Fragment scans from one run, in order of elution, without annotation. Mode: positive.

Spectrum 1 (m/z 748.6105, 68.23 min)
[184.0208: 100%; 185.0427: 14%; 364.3760: 3%; 563.6132: 2%; 595.6846: 3%; 625.6644: 4%; 651.6703: 4%; 688.9189: 2%; 689.7563: 2%; 691.0441: 4%; 730.8422: 10%; 731.5972: 3%]

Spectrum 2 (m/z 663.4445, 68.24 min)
[551.4304: 12%; 607.3827: 100%]

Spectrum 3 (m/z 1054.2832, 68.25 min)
[265.0092: 7%; 266.9972: 15%; 281.1185: 35%; 282.0844: 14%; 325.0996: 7%; 341.0265: 12%; 342.1535: 13%; 355.1199: 100%; 356.0664: 54%; 371.2315: 5%; 416.1624: 7%; 429.1426: 41%; 430.1780: 40%; 503.2105: 28%; 504.2153: 32%; 605.6440: 7%; 1037.1577: 19%; 1038.1818: 25%]

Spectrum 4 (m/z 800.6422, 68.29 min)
[184.1021: 81%; 203.1209: 17%; 296.0218: 16%; 535.2270: 22%; 538.3666: 29%; 548.4152: 17%; 572.5280: 28%; 726.1826: 22%; 738.1899: 63%; 740.5970: 36%; 741.7036: 63%; 757.5209: 36%; 769.8970: 16%; 777.2429: 28%; 782.3767: 100%; 783.4912: 73%; 784.1022: 61%; 791.9537: 38%]

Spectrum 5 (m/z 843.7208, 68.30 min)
[184.0458: 29%; 461.3292: 42%; 510.5398: 12%; 517.5111: 27%; 559.1172: 17%; 587.7551: 100%; 597.2440: 14%; 601.3676: 16%; 649.0208: 27%; 659.6588: 12%; 661.5341: 12%; 719.7100: 62%; 783.6188: 23%; 787.4448: 26%; 788.4520: 16%; 807.6448: 12%; 825.8405: 42%; 826.8066: 21%]

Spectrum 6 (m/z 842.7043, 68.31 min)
[184.0165: 100%; 391.9587: 11%; 405.3903: 11%; 419.5157: 8%; 538.6672: 9%; 560.6185: 11%; 568.7653: 13%; 572.5575: 8%; 586.6683: 9%; 606.7063: 9%; 618.7911: 8%; 704.3270: 10%; 719.7914: 28%; 758.1863: 12%; 783.8147: 27%; 799.5823: 8%; 806.9430: 9%; 824.6526: 70%]

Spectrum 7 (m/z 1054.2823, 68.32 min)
[267.0454: 20%; 281.0618: 57%; 341.0746: 29%; 355.0371: 70%; 390.0692: 15%; 429.2080: 100%; 503.1747: 20%; 605.6594: 21%; 892.8351: 24%; 914.7919: 24%; 965.9302: 15%; 995.6979: 15%; 1018.5750: 16%; 1020.6921: 15%; 1036.0771: 94%; 1037.2461: 48%; 1037.9956: 13%; 1044.9868: 14%]

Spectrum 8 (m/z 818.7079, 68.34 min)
[184.0705: 100%; 295.3365: 22%; 314.9473: 22%; 392.2713: 23%; 431.3372: 35%; 561.6303: 74%; 562.9910: 65%; 566.1373: 25%; 634.6146: 27%; 672.7065: 36%; 685.7135: 32%; 694.7847: 42%; 695.7236: 37%; 714.2161: 22%; 737.0033: 23%; 759.5413: 61%; 790.6698: 90%; 800.6818: 90%]

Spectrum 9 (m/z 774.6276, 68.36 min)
[184.1149: 100%; 488.2190: 15%; 503.5487: 8%; 509.4233: 15%; 522.4686: 16%; 523.3929: 6%; 591.4678: 9%; 599.0615: 9%; 654.8243: 11%; 677.6241: 12%; 715.9041: 17%; 731.6132: 6%; 734.0558: 9%; 754.8112: 9%; 756.9169: 13%; 757.7996: 7%; 758.7606: 5%; 769.1635: 6%]

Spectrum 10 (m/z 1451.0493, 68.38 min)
[574.7688: 22%; 575.5625: 29%; 576.7640: 15%; 577.7737: 19%; 601.6488: 46%; 602.7343: 18%; 847.4832: 16%; 849.5470: 72%; 850.5573: 68%; 855.6412: 46%; 856.5924: 39%; 873.5488: 100%; 874.6819: 58%; 875.6307: 67%; 876.5845: 85%; 877.8015: 50%; 878.6383: 23%; 1350.6683: 16%]

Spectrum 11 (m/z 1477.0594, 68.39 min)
[599.7017: 16%; 601.6426: 33%; 602.5945: 21%; 603.5107: 14%; 604.5079: 8%; 855.4972: 8%; 857.4363: 12%; 871.5417: 8%; 873.5393: 47%; 874.5527: 11%; 875.4790: 98%; 876.5170: 100%; 877.5372: 17%; 878.7119: 15%; 881.5381: 12%; 899.6180: 19%; 1417.0087: 7%; 1458.5339: 21%]

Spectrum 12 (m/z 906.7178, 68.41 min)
[184.0403: 100%; 577.7538: 5%; 592.6008: 10%; 607.5624: 5%; 620.3667: 6%; 624.2326: 8%; 649.3978: 9%; 650.5227: 17%; 723.8202: 8%; 765.8643: 10%; 824.7565: 9%; 846.6360: 16%; 847.6489: 84%; 848.6603: 8%; 863.8018: 10%; 888.0044: 12%; 888.9901: 20%; 889.8328: 10%]

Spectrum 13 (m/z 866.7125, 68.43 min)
[184.0301: 5%; 311.3538: 2%; 521.4923: 26%; 551.5239: 3%; 564.6945: 4%; 584.5490: 3%; 659.7697: 4%; 661.4878: 3%; 683.6046: 13%; 768.7313: 2%; 779.5469: 3%; 806.3427: 6%; 807.6359: 100%; 823.7446: 4%; 848.8219: 5%; 849.8688: 10%; 857.2720: 2%]

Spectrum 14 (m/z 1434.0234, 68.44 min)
[745.8654: 35%; 829.5796: 36%; 853.6959: 44%; 857.5745: 100%; 875.5179: 44%; 907.0435: 51%; 956.9633: 37%; 1007.9883: 42%; 1015.9377: 45%; 1032.7260: 38%; 1164.0204: 57%; 1245.9976: 35%; 1374.0410: 44%; 1375.7329: 39%; 1380.2449: 68%; 1406.9149: 37%; 1414.9276: 84%; 1416.8907: 37%]

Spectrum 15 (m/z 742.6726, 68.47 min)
[95.0845: 6%; 109.0995: 5%; 146.9793: 7%; 184.0704: 100%; 211.2018: 4%; 467.4027: 12%; 468.4059: 36%; 469.4083: 37%; 495.4331: 12%; 496.4362: 50%; 497.4395: 53%; 523.4630: 6%; 524.4667: 24%; 525.4706: 30%; 537.5158: 10%; 552.4955: 6%; 553.5015: 12%; 683.4860: 28%]

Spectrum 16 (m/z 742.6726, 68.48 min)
[184.1090: 5%; 467.4008: 21%; 468.4683: 68%; 469.4673: 71%; 495.5061: 32%; 496.5293: 82%; 497.4951: 100%; 523.5463: 17%; 524.4955: 47%; 525.5079: 83%; 551.5951: 5%; 552.5601: 20%; 553.6266: 33%; 601.7109: 5%; 683.4662: 21%; 684.6207: 27%; 724.9171: 11%; 725.7405: 8%]

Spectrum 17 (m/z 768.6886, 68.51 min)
[183.9686: 12%; 467.4832: 27%; 468.4774: 66%; 469.4519: 57%; 494.4875: 29%; 495.4832: 37%; 496.4874: 34%; 497.4998: 40%; 521.5242: 14%; 522.5438: 48%; 523.5298: 61%; 550.5726: 44%; 551.6299: 69%; 578.5983: 26%; 579.6015: 40%; 627.6672: 12%; 709.5366: 100%; 751.7738: 37%]

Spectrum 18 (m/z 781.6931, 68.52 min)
[345.3159: 23%; 493.3948: 21%; 507.8365: 36%; 525.7682: 17%; 527.7288: 17%; 598.6808: 23%; 613.4112: 15%; 620.1113: 21%; 653.8048: 20%; 657.6573: 92%; 711.8147: 38%; 721.5067: 28%; 723.5249: 52%; 726.1345: 20%; 739.7467: 30%; 745.6339: 15%; 763.8130: 100%; 776.1708: 18%]

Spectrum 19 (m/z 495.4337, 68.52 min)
[95.0843: 52%; 97.0999: 14%; 109.0997: 43%; 111.1153: 8%; 123.1152: 21%; 125.1308: 1%; 137.1305: 9%; 151.1460: 3%; 165.1614: 4%; 183.1714: 17%; 193.1918: 3%; 211.2023: 16%; 221.2241: 2%; 239.2332: 8%; 327.0738: 3%; 383.1353: 18%; 439.1967: 36%; 495.4325: 100%]

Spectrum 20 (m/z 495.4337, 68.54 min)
[109.0486: 7%; 137.0992: 3%; 151.1104: 2%; 165.1972: 1%; 183.1150: 11%; 211.1836: 14%; 239.1605: 12%; 266.1985: 1%; 383.1797: 2%; 435.5275: 1%; 439.2715: 52%; 440.3753: 3%; 454.1548: 1%; 477.0955: 2%; 495.4350: 100%]

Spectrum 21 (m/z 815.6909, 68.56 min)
[184.1084: 10%; 194.8192: 13%; 320.1587: 9%; 437.2806: 16%; 533.4346: 44%; 561.6951: 18%; 587.6970: 13%; 667.2578: 20%; 691.8048: 19%; 692.6550: 12%; 733.6793: 28%; 757.5536: 26%; 762.6497: 19%; 773.3280: 24%; 782.1835: 17%; 797.8639: 100%; 799.1842: 29%; 799.8130: 67%]

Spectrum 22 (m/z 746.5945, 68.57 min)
[184.0064: 100%; 468.3841: 2%; 489.4855: 9%; 490.3974: 17%; 491.4903: 3%; 517.4485: 7%; 518.5607: 11%; 545.4902: 4%; 546.5422: 12%; 547.4038: 4%; 573.5671: 3%; 574.5224: 11%; 605.5783: 18%; 728.7212: 4%; 729.5382: 3%]

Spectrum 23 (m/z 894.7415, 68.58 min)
[595.6267: 4%; 597.5398: 39%; 599.5359: 22%; 601.5499: 3%; 835.8055: 6%; 859.8824: 6%; 877.1509: 5%; 877.8191: 100%]

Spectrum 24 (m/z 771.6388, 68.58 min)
[95.0844: 3%; 109.0998: 2%; 155.1410: 1%; 184.0707: 14%; 265.2495: 2%; 467.4027: 11%; 489.3849: 9%; 493.4184: 9%; 495.4337: 5%; 515.3994: 7%; 517.4155: 3%; 521.4484: 8%; 543.4304: 5%; 549.4800: 7%; 571.4613: 5%; 577.5111: 8%; 599.4923: 5%; 771.6365: 100%]

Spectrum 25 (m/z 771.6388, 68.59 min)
[184.0182: 8%; 467.5205: 14%; 489.4302: 100%; 493.4434: 9%; 495.4466: 6%; 515.4585: 74%; 517.4698: 49%; 521.4920: 10%; 543.4962: 79%; 545.5546: 6%; 549.5322: 10%; 571.5127: 76%; 577.4644: 14%; 599.5784: 99%; 627.6274: 4%; 712.5850: 13%]

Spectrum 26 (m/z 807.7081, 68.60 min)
[126.8810: 3%; 146.9796: 39%; 164.0065: 4%; 184.0707: 100%; 207.9649: 4%; 218.2326: 3%; 232.8494: 3%; 359.9046: 3%; 525.7714: 3%; 550.6000: 3%; 603.5223: 7%; 605.0933: 3%; 625.5071: 25%; 668.2056: 4%; 670.4967: 3%; 684.6522: 4%; 752.1448: 3%; 765.5710: 4%]

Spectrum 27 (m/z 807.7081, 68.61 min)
[270.1941: 11%; 293.0856: 11%; 427.5213: 15%; 497.2448: 11%; 516.5076: 14%; 534.5381: 18%; 544.6080: 14%; 569.5929: 27%; 614.6117: 11%; 625.7117: 25%; 626.6408: 11%; 644.5924: 20%; 668.6722: 18%; 684.8778: 18%; 700.8876: 22%; 749.5975: 100%; 750.8873: 21%; 780.8684: 13%]

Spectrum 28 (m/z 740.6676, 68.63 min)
[439.3871: 32%; 467.4153: 100%; 468.0254: 3%; 495.4558: 49%; 523.5153: 45%; 551.5339: 59%; 579.5887: 28%; 681.5503: 3%; 722.5582: 2%]

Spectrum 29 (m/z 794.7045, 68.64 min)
[493.4822: 34%; 494.4676: 100%; 495.4578: 88%; 496.4711: 10%; 497.5251: 9%; 521.4895: 22%; 522.4960: 56%; 523.4748: 61%; 548.5045: 28%; 549.5096: 39%; 550.5133: 11%; 551.4946: 14%; 576.5545: 29%; 577.5312: 41%; 604.5530: 26%; 605.5741: 49%; 735.5870: 26%; 777.7231: 62%]

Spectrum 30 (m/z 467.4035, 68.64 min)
[95.0843: 93%; 97.1000: 18%; 109.0998: 46%; 111.1154: 7%; 123.1152: 21%; 127.1099: 7%; 137.1305: 26%; 151.1459: 3%; 155.1408: 46%; 165.1617: 3%; 183.1715: 7%; 211.2023: 6%; 221.2221: 2%; 239.2334: 11%; 467.4022: 100%]

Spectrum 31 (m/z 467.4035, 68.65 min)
[109.0015: 20%; 123.0494: 16%; 127.1465: 12%; 137.1063: 9%; 151.0894: 7%; 155.1424: 91%; 165.1442: 6%; 183.1498: 33%; 211.2379: 35%; 215.0938: 5%; 221.1466: 14%; 239.2563: 100%; 240.2342: 9%; 267.2914: 22%; 407.0565: 11%; 408.4452: 6%; 450.3610: 15%; 451.2375: 7%]

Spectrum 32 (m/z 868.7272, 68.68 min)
[184.0347: 21%; 521.4366: 24%; 547.5354: 49%; 549.6489: 11%; 569.5300: 10%; 571.5697: 8%; 573.5069: 10%; 595.6564: 9%; 597.5248: 14%; 623.5035: 12%; 651.5598: 9%; 808.6483: 8%; 809.7213: 48%; 810.9539: 7%; 812.7739: 9%; 850.3470: 9%; 851.0977: 29%; 851.7881: 100%]

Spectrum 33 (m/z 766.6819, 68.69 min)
[95.0843: 33%; 97.0999: 12%; 109.0997: 20%; 121.0994: 8%; 123.1152: 12%; 137.1305: 11%; 155.1406: 12%; 239.2331: 11%; 265.2487: 15%; 465.3870: 18%; 467.4021: 100%; 493.4178: 96%; 495.4331: 47%; 521.4480: 41%; 523.4645: 9%; 549.4795: 35%; 577.5103: 65%; 605.5415: 20%]

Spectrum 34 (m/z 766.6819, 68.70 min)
[439.4304: 7%; 465.4617: 18%; 467.4502: 100%; 493.4649: 63%; 495.5004: 58%; 521.5154: 38%; 523.5319: 12%; 549.5353: 40%; 551.4865: 2%; 577.5450: 71%; 605.5856: 24%; 749.6855: 22%]

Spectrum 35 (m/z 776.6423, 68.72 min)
[184.0806: 10%; 465.2466: 6%; 493.4671: 25%; 494.4768: 47%; 496.4703: 11%; 520.6417: 24%; 521.5358: 21%; 522.6204: 26%; 530.3111: 11%; 547.5390: 17%; 548.5186: 47%; 550.6207: 6%; 575.6430: 21%; 576.5523: 44%; 603.6046: 16%; 604.5712: 100%; 632.7349: 17%; 758.7529: 64%]

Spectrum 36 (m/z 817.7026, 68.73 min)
[381.7192: 13%; 495.8107: 12%; 507.1573: 26%; 537.6031: 28%; 565.4982: 36%; 648.5482: 12%; 671.8047: 27%; 672.7100: 39%; 686.6028: 26%; 693.7311: 100%; 709.1560: 13%; 759.7373: 31%; 773.8826: 13%; 774.6703: 15%; 796.6038: 15%; 799.5697: 37%; 800.8268: 41%; 804.5088: 13%]

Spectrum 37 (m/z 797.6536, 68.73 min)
[95.0843: 39%; 97.0999: 13%; 109.0998: 26%; 121.0995: 16%; 123.1152: 15%; 135.1149: 14%; 184.0705: 59%; 493.4177: 37%; 495.4336: 15%; 515.3992: 14%; 519.4335: 12%; 521.4479: 21%; 547.4631: 19%; 569.4458: 10%; 575.4948: 14%; 597.4772: 9%; 603.5261: 10%; 797.6514: 100%]

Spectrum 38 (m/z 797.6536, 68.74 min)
[487.3841: 7%; 493.5294: 11%; 495.5471: 8%; 515.4446: 100%; 517.4584: 46%; 521.4575: 10%; 541.4258: 40%; 543.4867: 75%; 547.6134: 9%; 569.4803: 78%; 571.5308: 16%; 575.5751: 10%; 597.5516: 79%; 603.6462: 8%; 625.5957: 65%; 653.5870: 6%; 738.6415: 38%; 779.8955: 6%]

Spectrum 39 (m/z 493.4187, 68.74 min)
[93.0686: 12%; 95.0843: 100%; 97.0999: 34%; 107.0841: 11%; 109.0997: 53%; 111.1152: 16%; 121.0994: 43%; 123.1151: 19%; 135.1149: 36%; 137.1305: 22%; 139.1096: 6%; 149.1302: 15%; 155.1407: 39%; 163.1457: 9%; 183.1711: 8%; 247.2384: 8%; 265.2483: 14%; 493.4172: 97%]

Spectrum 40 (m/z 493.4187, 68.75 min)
[121.1568: 5%; 127.0508: 7%; 135.0918: 8%; 149.1526: 19%; 155.1725: 38%; 183.2133: 18%; 205.9991: 6%; 211.1061: 16%; 219.1389: 22%; 229.2338: 5%; 237.2741: 13%; 247.2960: 21%; 257.2987: 12%; 265.2400: 100%; 285.2423: 9%; 321.3651: 26%; 419.4309: 18%; 437.3216: 5%]

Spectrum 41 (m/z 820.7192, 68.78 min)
[519.4843: 11%; 520.5232: 34%; 521.4937: 43%; 522.5338: 36%; 523.5229: 39%; 547.5194: 15%; 548.5471: 40%; 549.5261: 49%; 573.6288: 6%; 574.5496: 17%; 575.5557: 33%; 576.5863: 8%; 577.5750: 9%; 602.5617: 26%; 603.5802: 39%; 761.5419: 6%; 785.8153: 12%; 803.8164: 100%]

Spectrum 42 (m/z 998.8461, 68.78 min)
[95.0845: 14%; 109.0998: 11%; 151.9255: 10%; 184.0703: 68%; 223.0050: 10%; 313.2701: 100%; 339.2870: 21%; 390.0327: 17%; 437.0325: 13%; 471.2122: 11%; 510.9178: 10%; 537.5194: 25%; 540.7987: 10%; 545.4931: 9%; 558.9460: 9%; 568.8253: 12%; 745.5029: 19%; 746.5117: 16%]

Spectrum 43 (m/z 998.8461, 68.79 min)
[313.3806: 23%; 427.3751: 18%; 535.5820: 7%; 537.5740: 100%; 538.2959: 7%; 555.4711: 43%; 563.6883: 13%; 581.6722: 11%; 604.1450: 6%; 739.6667: 13%; 815.7538: 4%; 938.9225: 13%; 963.0520: 6%; 963.8484: 10%; 967.5947: 5%; 980.0623: 7%; 981.0704: 33%; 982.0703: 5%]

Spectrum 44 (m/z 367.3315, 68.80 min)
[133.1438: 39%; 145.0639: 60%; 147.1210: 70%; 159.1054: 100%; 161.0856: 37%; 173.0827: 45%; 187.1465: 31%; 201.2458: 34%; 213.2350: 41%; 219.2118: 75%; 227.1741: 53%; 241.1713: 79%; 255.2337: 79%; 259.2325: 27%; 283.2543: 27%; 311.3389: 30%; 325.3760: 29%; 349.2808: 44%]

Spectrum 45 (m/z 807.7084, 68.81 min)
[340.3248: 24%; 351.9891: 22%; 467.0444: 18%; 479.6671: 57%; 481.4879: 29%; 495.5123: 46%; 509.5887: 19%; 523.5760: 100%; 541.7401: 26%; 561.6682: 21%; 607.3377: 18%; 625.8452: 19%; 704.9625: 27%; 725.7156: 18%; 749.1117: 47%; 772.1136: 33%; 786.1946: 30%; 789.6542: 53%]

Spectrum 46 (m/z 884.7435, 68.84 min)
[184.0197: 100%; 537.6511: 21%; 565.5758: 20%; 585.6091: 18%; 600.5980: 17%; 601.7224: 52%; 603.6307: 75%; 612.7891: 15%; 627.4165: 25%; 628.5763: 20%; 629.5885: 38%; 684.6013: 18%; 700.6960: 16%; 799.5078: 25%; 824.6393: 35%; 866.0491: 54%; 866.9873: 74%; 867.8131: 30%]

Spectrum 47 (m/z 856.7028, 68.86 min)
[184.0233: 100%; 185.0343: 3%; 592.6587: 3%; 839.8893: 10%]

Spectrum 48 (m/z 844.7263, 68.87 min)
[95.0843: 7%; 109.0998: 5%; 121.0996: 5%; 123.1152: 4%; 124.9982: 3%; 135.1148: 4%; 149.1304: 2%; 184.0706: 100%; 185.0741: 11%; 237.2180: 4%; 263.2331: 3%; 546.4521: 5%; 547.4636: 9%; 548.4675: 16%; 573.4796: 8%; 574.4823: 19%; 576.4976: 3%; 602.5132: 3%]

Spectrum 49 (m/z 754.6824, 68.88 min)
[95.0843: 42%; 97.0999: 13%; 109.0997: 33%; 111.1154: 9%; 123.1152: 19%; 137.1305: 8%; 151.1459: 5%; 183.1714: 5%; 211.2022: 14%; 239.2334: 10%; 467.4021: 16%; 481.4182: 80%; 495.4333: 62%; 509.4488: 100%; 523.4642: 41%; 537.4795: 32%; 551.4946: 6%; 565.5117: 8%]

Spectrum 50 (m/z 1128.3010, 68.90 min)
[267.0287: 31%; 270.0855: 33%; 281.2006: 24%; 355.0677: 47%; 356.0298: 78%; 370.3661: 28%; 429.2578: 100%; 551.6888: 32%; 788.6064: 22%; 804.7373: 22%; 823.4994: 26%; 873.9429: 26%; 877.6398: 38%; 911.8298: 25%; 975.1710: 31%; 1003.7783: 22%; 1069.3602: 22%; 1070.0042: 33%]

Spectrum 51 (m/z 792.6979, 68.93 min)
[313.3713: 5%; 465.4113: 8%; 467.4639: 17%; 491.4904: 7%; 493.4110: 38%; 495.5531: 100%; 519.4500: 49%; 521.5570: 68%; 523.3953: 44%; 547.5151: 48%; 549.5452: 51%; 551.7300: 5%; 575.5185: 51%; 577.5964: 35%; 603.6947: 20%; 631.6838: 19%; 757.7305: 8%; 775.7317: 46%]

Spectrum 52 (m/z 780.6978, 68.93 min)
[95.0843: 76%; 97.0996: 28%; 109.0996: 61%; 121.0998: 29%; 123.1157: 38%; 146.9796: 67%; 184.0708: 90%; 481.4195: 100%; 493.4188: 22%; 495.4351: 31%; 507.4337: 52%; 509.4481: 81%; 521.4481: 79%; 535.4660: 87%; 549.4777: 57%; 563.4960: 47%; 597.4770: 28%; 656.6147: 33%]

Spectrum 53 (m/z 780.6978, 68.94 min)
[174.1812: 25%; 201.1126: 12%; 335.3405: 18%; 399.3891: 39%; 481.4635: 17%; 509.5027: 23%; 526.3197: 15%; 535.4399: 26%; 549.5118: 23%; 563.5525: 14%; 600.5421: 38%; 656.9706: 37%; 682.6016: 23%; 721.4414: 76%; 724.7207: 26%; 737.5892: 15%; 762.5645: 100%; 763.5046: 12%]

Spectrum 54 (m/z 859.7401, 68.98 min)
[525.9941: 24%; 557.6426: 18%; 576.2723: 45%; 577.4512: 21%; 579.6467: 28%; 581.5778: 27%; 593.3979: 23%; 603.6453: 25%; 604.5082: 38%; 605.3623: 24%; 606.7769: 20%; 633.4327: 89%; 649.9571: 25%; 689.5479: 18%; 736.5537: 19%; 799.7913: 28%; 817.5339: 26%; 842.0626: 100%]

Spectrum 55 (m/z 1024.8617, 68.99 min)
[339.3285: 41%; 388.1154: 17%; 427.3845: 12%; 448.1498: 12%; 504.5500: 10%; 563.6462: 100%; 577.7218: 29%; 581.6630: 32%; 714.2069: 15%; 952.4086: 9%; 964.2607: 20%; 965.0181: 20%; 965.7479: 29%; 981.1515: 9%; 989.9163: 12%; 1006.1843: 48%; 1007.0043: 40%; 1008.0548: 23%]

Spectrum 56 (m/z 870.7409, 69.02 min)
[184.0575: 58%; 563.6157: 51%; 564.6506: 41%; 585.7468: 43%; 591.7084: 100%; 592.7651: 92%; 613.5883: 88%; 614.7385: 84%; 656.5175: 29%; 745.7915: 27%; 746.8734: 68%; 808.8392: 37%; 811.1252: 67%; 811.7406: 33%; 813.0470: 33%; 852.3800: 67%; 853.1187: 41%; 854.0911: 47%]

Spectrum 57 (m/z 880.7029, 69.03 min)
[184.0226: 62%; 594.6391: 3%; 673.8110: 3%; 675.8577: 3%; 697.7548: 6%; 739.6349: 3%; 757.7596: 3%; 820.8699: 15%; 821.7075: 100%; 822.5096: 2%; 837.7128: 19%; 838.6359: 2%; 862.5134: 11%]

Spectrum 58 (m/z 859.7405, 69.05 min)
[184.0013: 64%; 425.2202: 17%; 559.5882: 26%; 575.3121: 94%; 577.6567: 36%; 580.8796: 28%; 603.7057: 30%; 607.4761: 20%; 673.8322: 24%; 690.5652: 21%; 712.2079: 30%; 773.7429: 35%; 799.4020: 27%; 801.5396: 28%; 824.0087: 17%; 836.1283: 22%; 840.9648: 94%; 841.8494: 100%]

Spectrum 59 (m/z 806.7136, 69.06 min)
[95.0843: 32%; 97.0999: 14%; 109.0998: 29%; 121.0995: 19%; 123.1152: 17%; 135.1151: 15%; 184.0706: 93%; 185.0743: 22%; 265.2487: 17%; 507.4329: 100%; 509.4496: 23%; 521.4481: 68%; 535.4641: 69%; 547.4634: 24%; 561.4791: 48%; 575.4941: 23%; 589.5096: 38%; 603.5264: 15%]

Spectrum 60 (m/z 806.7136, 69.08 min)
[467.1993: 29%; 507.5644: 25%; 521.5163: 34%; 549.6785: 25%; 553.3549: 39%; 558.6978: 48%; 561.8971: 59%; 575.6150: 33%; 603.7093: 26%; 671.9810: 68%; 672.8088: 30%; 687.6577: 44%; 747.5311: 100%; 748.7397: 73%; 763.5728: 46%; 781.2645: 24%; 788.9399: 72%; 800.7206: 26%]

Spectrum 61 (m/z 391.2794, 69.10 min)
[125.1447: 12%; 148.0860: 10%; 149.1314: 61%; 191.1815: 13%; 219.2718: 14%; 227.1303: 14%; 261.0393: 24%; 265.2344: 13%; 273.3029: 8%; 279.2481: 74%; 299.2352: 11%; 333.3495: 14%; 334.3081: 24%; 344.3192: 18%; 359.2682: 20%; 361.2670: 9%; 373.2519: 100%; 374.7693: 51%]

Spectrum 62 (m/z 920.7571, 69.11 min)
[285.2211: 3%; 313.3075: 3%; 337.3656: 4%; 573.5880: 13%; 575.5292: 6%; 597.6079: 4%; 599.5591: 52%; 601.5841: 55%; 603.6620: 5%; 621.5402: 17%; 623.5607: 23%; 625.6600: 7%; 647.7540: 5%; 649.6216: 4%; 861.7943: 13%; 885.9291: 9%; 903.1322: 7%; 903.8158: 100%]

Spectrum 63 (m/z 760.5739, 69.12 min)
[184.0267: 100%; 503.3983: 8%; 504.4876: 5%; 517.5132: 3%; 531.4913: 5%; 532.6238: 3%; 547.3308: 2%; 559.5902: 3%; 574.7469: 3%; 587.7024: 2%; 741.7430: 4%; 742.6700: 5%; 743.6034: 2%]

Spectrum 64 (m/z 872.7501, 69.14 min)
[184.0882: 25%; 464.4027: 7%; 465.4006: 6%; 492.4379: 13%; 523.4869: 8%; 545.5744: 24%; 573.3937: 6%; 574.6101: 7%; 575.6110: 19%; 600.5896: 11%; 601.6917: 10%; 603.4977: 6%; 615.6787: 9%; 617.4674: 32%; 645.6672: 40%; 837.8723: 12%; 854.7777: 12%; 855.8025: 100%]

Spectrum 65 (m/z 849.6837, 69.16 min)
[543.5453: 10%; 545.7150: 9%; 549.7958: 6%; 567.5347: 68%; 568.6349: 6%; 569.4742: 76%; 570.7910: 8%; 571.6096: 61%; 572.5769: 9%; 573.6049: 15%; 593.6025: 38%; 595.5312: 65%; 597.5643: 22%; 598.5721: 9%; 599.5247: 14%; 621.5865: 100%; 623.6045: 22%; 649.5921: 6%]

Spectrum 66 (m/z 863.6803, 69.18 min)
[197.0276: 100%; 421.4117: 12%; 543.6860: 11%; 611.5559: 13%; 645.5513: 12%; 667.6810: 43%; 679.7072: 28%; 685.6143: 11%; 713.7003: 13%; 739.7766: 13%; 753.7885: 19%; 767.7324: 19%; 781.6658: 18%; 793.7566: 15%; 807.7832: 11%; 831.7539: 35%; 832.7595: 30%; 845.7518: 23%]

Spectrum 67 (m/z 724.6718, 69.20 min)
[361.2912: 15%; 364.2843: 42%; 425.4113: 37%; 439.3976: 7%; 451.4996: 70%; 453.4195: 20%; 535.5970: 10%; 563.6305: 46%; 583.6271: 6%; 627.5946: 7%; 664.6771: 5%; 665.5145: 6%; 666.5442: 36%; 681.5887: 20%; 682.5898: 14%; 706.7722: 71%; 707.6575: 100%; 708.6759: 8%]

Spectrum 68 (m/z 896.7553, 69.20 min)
[93.0687: 8%; 95.0844: 27%; 107.0842: 8%; 109.0998: 19%; 121.0995: 14%; 123.1153: 13%; 133.0994: 7%; 135.1150: 12%; 137.1306: 7%; 149.1304: 7%; 161.1302: 7%; 163.1458: 7%; 175.1456: 8%; 184.0707: 52%; 245.2230: 7%; 263.2332: 20%; 337.2693: 7%; 599.4945: 100%]

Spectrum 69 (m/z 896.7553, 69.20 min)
[549.7049: 2%; 550.5947: 7%; 551.5516: 6%; 597.4894: 5%; 599.5409: 48%; 601.4940: 4%; 625.5222: 3%; 861.7632: 5%; 879.7556: 100%; 880.4799: 3%]

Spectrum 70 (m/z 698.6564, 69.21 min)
[197.1199: 31%; 312.3521: 13%; 414.3974: 12%; 425.4689: 29%; 439.4407: 11%; 453.4990: 14%; 537.5660: 23%; 625.5818: 11%; 638.6266: 22%; 639.4716: 22%; 640.3792: 25%; 641.5157: 18%; 642.5285: 33%; 655.5283: 11%; 680.5837: 84%; 681.5204: 100%; 682.7914: 13%; 689.6890: 11%]

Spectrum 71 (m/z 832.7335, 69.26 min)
[95.0843: 6%; 97.1000: 2%; 109.0998: 6%; 121.0996: 4%; 123.1151: 4%; 124.9981: 3%; 135.1150: 4%; 184.0706: 100%; 185.0741: 19%; 186.0748: 7%; 533.4486: 7%; 535.4641: 10%; 547.4636: 10%; 561.4785: 10%; 573.4787: 2%; 575.4951: 3%; 577.5095: 2%; 587.4942: 5%]

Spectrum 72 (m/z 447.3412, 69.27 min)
[111.0943: 6%; 141.1751: 36%; 149.1398: 5%; 167.2126: 4%; 223.2221: 8%; 255.2851: 5%; 289.1573: 100%; 321.2385: 9%; 323.2457: 6%; 346.2538: 8%; 362.0802: 4%; 387.0776: 5%; 389.1689: 14%; 391.6578: 5%; 403.3395: 13%; 405.3608: 11%; 430.8717: 28%; 444.0903: 14%]

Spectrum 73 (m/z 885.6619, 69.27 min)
[124.9979: 6%; 184.0704: 100%; 185.0735: 3%; 257.0751: 7%; 272.0975: 6%; 273.1045: 2%; 885.6599: 36%]

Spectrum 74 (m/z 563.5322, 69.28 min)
[93.0685: 5%; 95.0843: 45%; 97.0999: 100%; 107.0843: 6%; 109.0998: 33%; 111.1153: 43%; 121.0996: 15%; 123.1152: 17%; 125.1305: 7%; 135.1151: 15%; 137.1304: 7%; 149.1307: 7%; 151.1457: 6%; 197.0779: 12%; 247.2387: 5%; 265.2486: 7%; 323.2919: 6%; 563.5398: 21%]

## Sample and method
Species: Homo sapiens
Instrument: LTQ Orbitrap Velos
Extract: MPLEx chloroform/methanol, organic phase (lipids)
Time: 48 h
Material: cultured lung cells, lipid extract
Strain: Calu-3
Treatment: pandemic H1N1 influenza virus (Cal04)
Method: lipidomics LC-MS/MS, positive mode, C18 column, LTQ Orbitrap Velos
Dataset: Human Calu-3 cell lipidome response to H1N1
